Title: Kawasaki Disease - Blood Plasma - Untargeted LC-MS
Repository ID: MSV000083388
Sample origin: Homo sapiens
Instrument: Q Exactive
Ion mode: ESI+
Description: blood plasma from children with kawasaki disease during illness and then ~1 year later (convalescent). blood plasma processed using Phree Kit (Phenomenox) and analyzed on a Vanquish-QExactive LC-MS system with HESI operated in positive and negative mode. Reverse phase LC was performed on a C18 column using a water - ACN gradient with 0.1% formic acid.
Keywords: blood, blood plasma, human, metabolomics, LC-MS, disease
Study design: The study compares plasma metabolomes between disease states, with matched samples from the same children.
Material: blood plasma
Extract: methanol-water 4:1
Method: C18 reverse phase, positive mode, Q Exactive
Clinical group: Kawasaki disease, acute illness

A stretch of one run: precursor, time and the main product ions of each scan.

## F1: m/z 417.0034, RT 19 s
381.0263 100
359.0441 7
337.0367 5
323.0203 7
269.0489 5
255.0331 11
199.9907 27
135.0028 10
91.8812 4
80.9480 7
62.9819 3

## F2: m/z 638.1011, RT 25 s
338.9317 8
293.0982 54
274.7816 6
246.1370 7
160.0608 100
132.0658 41
58.0240 5
53.9619 5

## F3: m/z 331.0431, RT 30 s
331.0474 62
305.0654 24
287.0553 100
269.0449 35
261.0774 18
245.0448 6
243.0654 67
225.0551 60
217.0863 9
201.0549 7
200.0234 6
199.0758 33
197.0599 8
181.0650 13
169.0643 6
164.0233 10
125.1073 16
56.9654 28

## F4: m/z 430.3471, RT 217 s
402.9265 3
377.2993 44
359.2887 100
358.2834 25
341.2785 8
323.2679 5
245.1545 6
231.2053 3
227.1438 4
217.1896 6
216.1821 4
209.1329 3
163.1424 5

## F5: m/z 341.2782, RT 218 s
341.2792 68
323.2672 66
227.1435 46
209.1331 100
161.9100 6
147.0127 7
135.9811 7
115.8717 6
97.0947 7

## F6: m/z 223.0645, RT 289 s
223.0646 89
209.0121 31
116.9055 18
102.9708 25
84.9599 100
73.0733 19

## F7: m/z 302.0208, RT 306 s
302.0200 10
261.0177 8
258.0302 9
221.7771 7
217.0272 19
212.0241 7
186.0445 8
172.0301 12
147.8627 7
147.0318 7
141.0340 8
112.0997 100
72.9372 7
70.0655 28
58.9864 7

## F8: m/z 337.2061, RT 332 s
337.2049 100
319.1951 23
219.9380 6
214.9908 5
165.1510 5
162.9724 5

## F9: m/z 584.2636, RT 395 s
584.2588 4
485.1943 3
400.7065 3
299.1394 100
298.1292 4
286.1317 38
271.1458 3
271.1064 5
269.1054 3
253.0980 4
227.1183 11
224.1090 4
211.0869 7
164.1782 3
159.8049 3
